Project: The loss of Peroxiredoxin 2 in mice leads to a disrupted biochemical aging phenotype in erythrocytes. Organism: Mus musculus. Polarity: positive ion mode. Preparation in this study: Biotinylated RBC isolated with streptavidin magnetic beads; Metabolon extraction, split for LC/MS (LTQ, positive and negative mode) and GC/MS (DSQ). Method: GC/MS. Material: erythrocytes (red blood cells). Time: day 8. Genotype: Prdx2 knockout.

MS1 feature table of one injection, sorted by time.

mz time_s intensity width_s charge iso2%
305.3 372 7.7e4 1 - -
143.2 372 7.6e4 3 - -
88.1 372 7.5e4 1 - -
219.8 372 7.4e4 1 - -
112.2 372 7.3e4 1 - -
52.1 372 6.8e4 1 - -
292.4 372 2.2e5 2 - -
291.6 372 2.0e5 2 - -
291.0 372 1.8e5 1 - -
63.1 372 1.7e5 1 - -
51.1 372 1.4e5 2 - -
203.1 372 1.4e5 1 - -
106.0 372 1.3e5 2 - -
50.4 372 1.2e5 1 - -
64.3 372 9.2e4 1 - -
239.2 372 9.1e4 1 1 26
175.0 372 8.2e4 1 - -
84.2 372 7.4e4 2 - -
158.2 372 6.2e4 2 - -
218.3 373 6.1e4 2 - -
119.8 373 7.0e4 1 - -
128.2 373 1.9e5 1 - -
68.3 373 8.8e4 1 - -
160.2 374 2.0e5 2 - -
144.2 374 9.4e4 2 - -
69.1 374 2.2e5 2 - -
98.5 374 1.0e5 2 - -
84.0 374 6.8e4 2 - -
96.1 374 9.1e4 2 - -
127.6 374 6.9e4 2 - -
132.7 375 6.6e4 5 - -
75.8 375 8.8e4 1 - -
69.8 376 8.8e4 1 - -
298.7 376 1.5e5 2 - -
146.6 376 9.0e4 1 - -
209.1 377 1.2e5 1 - -
74.5 378 9.9e4 1 - -
59.2 378 6.8e4 3 - -
281.1 379 9.4e4 2 - -
56.1 379 6.2e4 1 - -
86.1 379 6.7e4 2 - -
299.3 379 9.6e4 2 - -
119.1 379 6.2e4 2 - -
130.9 379 7.4e4 2 - -
221.3 380 1.5e5 1 - -
188.1 380 1.0e5 1 - -
190.2 380 9.5e4 2 - -
220.8 380 7.1e4 1 - -
193.0 380 6.8e4 2 - -
189.2 380 1.9e5 1 - -
191.2 380 1.4e5 1 - -
133.1 380 9.3e4 4 - -
263.1 380 9.2e4 1 - -
114.4 380 9.2e4 1 - -
220.1 380 7.3e4 1 - -
72.1 380 2.0e5 2 - -
58.2 380 7.5e4 3 - -
146.3 380 1.1e5 2 - -
149.1 381 8.2e4 3 - -
71.1 381 6.6e4 1 - -
68.7 381 7.5e4 2 - -
57.1 382 6.9e4 1 - -
169.2 382 1.3e5 1 - -
188.2 383 8.0e4 5 - -
174.1 385 1.1e5 1 - -
265.9 385 1.0e5 1 - -
149.0 385 8.1e4 2 - -
316.1 385 2.3e5 1 1 14
208.2 385 1.5e5 2 - -
151.2 385 1.2e5 1 - -
146.2 385 8.5e4 3 - -
76.0 385 8.1e4 10 - -
71.3 385 6.3e4 2 - -
178.2 385 6.1e4 1 - -
340.9 385 9.0e4 3 - -
100.0 385 8.1e4 1 - -
132.9 385 7.1e4 3 - -
66.1 386 8.1e4 2 - -
216.0 386 7.1e4 1 - -
130.9 386 8.7e4 1 - -
140.9 386 7.9e4 1 - -
221.3 387 7.2e4 1 - -
209.1 387 1.2e5 2 - -
59.1 387 6.2e4 3 - -
69.0 387 2.3e5 2 - -
70.1 387 1.8e5 1 - -
96.1 387 1.4e5 2 - -
54.1 387 1.1e5 2 - -
55.2 387 1.1e5 2 - -
195.2 387 9.2e4 1 - -
109.9 387 7.3e4 1 - -
222.3 387 5.9e4 1 - -
68.1 388 1.7e5 1 - -
223.4 388 1.5e5 2 - -
58.1 388 9.2e4 2 - -
57.1 388 8.4e4 1 - -
84.2 388 7.8e4 2 - -
82.1 388 7.6e4 2 - -
341.1 388 2.1e5 1 1 21
110.4 388 1.0e5 1 - -
96.5 388 7.0e4 2 - -
126.2 388 6.4e4 2 - -
325.1 388 6.3e4 2 - -
205.7 389 6.2e4 3 - -
173.5 390 7.7e4 1 - -
133.1 390 6.9e4 2 - -
191.3 390 6.2e4 2 - -
174.3 390 1.5e5 1 - -
206.5 390 1.4e5 1 - -
86.2 391 7.5e4 2 - -
119.2 391 6.7e4 1 - -
299.2 392 7.9e4 1 - -
213.2 392 1.0e5 1 - -
97.2 392 8.9e4 1 - -
140.1 392 7.2e4 1 - -
267.2 393 1.2e5 1 1 -
56.1 393 1.2e5 1 - -
124.8 393 9.6e4 1 - -
95.3 393 7.1e4 1 - -
82.1 393 6.6e4 1 - -
96.1 393 1.1e5 2 - -
149.1 393 9.2e4 1 - -
68.1 393 6.1e4 1 - -
192.0 393 9.0e4 2 - -
206.4 394 1.2e5 3 - -
133.1 395 9.7e4 1 - -
145.3 395 8.5e4 2 - -
59.1 395 6.3e4 1 - -
117.1 395 6.1e4 2 - -
119.8 397 6.8e4 2 - -
59.2 397 6.4e4 2 - -
281.1 399 1.1e5 3 - -
466.2 399 8.3e4 2 1 -
221.2 399 6.0e4 1 - -
149.1 400 6.3e4 2 - -
76.1 400 9.2e4 2 - -
132.8 400 5.9e4 1 - -
206.7 401 1.5e5 4 - -
146.1 401 6.6e4 7 - -
267.0 403 6.0e4 3 - -
148.2 403 1.4e5 1 - -
77.3 404 1.0e5 1 - -
188.2 405 6.8e4 3 - -
281.1 405 2.1e5 3 - -
296.2 405 1.0e5 1 - -
221.1 405 1.0e5 2 - -
411.6 405 9.2e4 1 - -
149.5 405 7.3e4 2 - -
204.3 405 7.2e4 1 - -
203.1 405 6.6e4 2 - -
191.1 406 2.1e5 2 - -
279.3 406 1.5e5 3 - -
225.1 406 1.5e5 2 - -
151.0 406 1.4e5 2 - -
410.2 406 1.2e5 2 - -
70.1 406 1.0e5 2 - -
297.2 406 9.7e4 1 - -
192.1 406 8.6e4 3 - -
193.1 406 8.4e4 3 - -
300.2 406 6.9e4 2 - -
306.1 406 6.4e4 1 - -
194.2 406 6.0e4 1 - -
146.3 406 1.4e5 3 - -
294.6 406 1.0e5 1 - -
59.1 406 1.0e5 2 - -
205.3 406 1.3e5 3 - -
322.1 407 9.9e4 2 - -
58.1 407 8.5e4 1 - -
283.1 407 8.1e4 2 - -
95.9 407 7.2e4 1 - -
282.0 407 6.2e4 2 - -
148.6 407 6.1e4 3 - -
70.9 407 6.0e4 4 - -
299.2 407 2.2e5 2 - -
168.1 407 1.5e5 2 - -
100.1 407 9.9e4 2 - -
190.6 407 9.7e4 1 - -
279.0 407 9.7e4 3 - -
284.2 407 7.5e4 1 - -
280.3 407 6.7e4 2 - -
186.3 407 9.8e4 2 - -
206.1 407 1.4e5 1 - -
116.1 407 7.7e4 1 - -
120.1 409 6.5e4 4 - -
86.2 410 1.4e5 1 - -
96.2 412 8.4e4 2 - -
206.6 412 1.7e5 3 - -
193.3 412 6.1e4 2 - -
281.0 412 1.0e5 2 - -
221.1 413 9.6e4 2 - -
71.8 414 7.5e4 2 - -
96.2 414 6.6e4 2 - -
148.1 414 1.4e5 2 - -
132.9 415 1.2e5 2 - -
278.4 415 9.4e4 1 1 -
145.5 415 6.0e4 2 - -
193.0 415 6.0e4 5 - -
208.1 415 1.6e5 2 - -
116.0 415 1.2e5 2 - -
146.2 415 1.2e5 2 - -
